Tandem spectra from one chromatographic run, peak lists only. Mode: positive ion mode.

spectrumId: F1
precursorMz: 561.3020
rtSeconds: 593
Product m/z  Intensity
188.796  90
240.076  29
333.179  100
335.202  28
401.191  23
454.105  25
458.164  33
501.390  49
517.291  38
524.293  62

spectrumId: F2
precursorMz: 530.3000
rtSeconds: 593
Product m/z  Intensity
126.066  54
253.092  44
291.158  56
291.897  82
365.137  100
366.153  79
403.205  66
441.333  52
491.198  89
494.223  46

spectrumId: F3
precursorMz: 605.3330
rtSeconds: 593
Product m/z  Intensity
248.066  98
269.955  44
300.200  100
392.238  50
471.473  65
481.992  65
560.409  54
561.981  46
565.265  56
588.293  63

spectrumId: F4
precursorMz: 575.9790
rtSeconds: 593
Product m/z  Intensity
161.040  40
175.114  43
201.011  100
217.120  46
367.218  42
440.114  66
477.398  55
479.203  60
541.285  78
572.859  75

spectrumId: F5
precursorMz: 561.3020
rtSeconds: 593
Product m/z  Intensity
207.071  24
249.864  25
300.245  26
340.286  36
387.128  25
418.391  55
454.292  46
459.147  100
539.771  25
543.170  24

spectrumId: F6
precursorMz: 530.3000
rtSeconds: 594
Product m/z  Intensity
193.138  41
219.123  22
384.149  22
403.314  25
437.103  21
472.220  24
473.335  22
489.325  24
495.163  24
530.300  100

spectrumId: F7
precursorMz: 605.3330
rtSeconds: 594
Product m/z  Intensity
343.041  29
356.118  30
433.078  66
439.232  51
482.092  35
522.953  38
544.972  38
584.017  33
590.356  100
590.998  49

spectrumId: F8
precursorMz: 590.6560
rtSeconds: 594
Product m/z  Intensity
106.071  67
153.057  94
218.042  69
292.191  69
363.171  100
371.126  78
460.900  78
488.864  89
524.265  78
552.242  100

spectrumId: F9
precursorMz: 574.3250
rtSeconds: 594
Product m/z  Intensity
174.037  32
299.282  83
312.935  38
373.163  44
374.065  35
375.188  57
405.054  52
477.263  39
493.084  55
574.330  100

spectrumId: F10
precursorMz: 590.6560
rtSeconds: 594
Product m/z  Intensity
121.094  31
184.067  46
367.278  37
371.937  59
378.306  49
380.005  33
452.240  89
453.888  64
471.206  38
574.353  100

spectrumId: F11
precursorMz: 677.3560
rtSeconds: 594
Product m/z  Intensity
144.071  42
231.007  35
246.152  47
326.214  100
380.757  49
436.132  43
543.258  39
640.355  40
655.026  39
660.445  36

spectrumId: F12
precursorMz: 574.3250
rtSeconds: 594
Product m/z  Intensity
135.080  50
141.024  42
193.124  45
217.058  50
282.193  42
285.226  64
352.263  52
441.872  45
467.057  50
565.216  100

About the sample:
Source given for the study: cover crops
Preparation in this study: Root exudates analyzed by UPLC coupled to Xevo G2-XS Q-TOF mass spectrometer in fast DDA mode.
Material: root exudate
Title: CoverCrop RootExudates LCMS/MS DDA
Tags: cover crops
MassIVE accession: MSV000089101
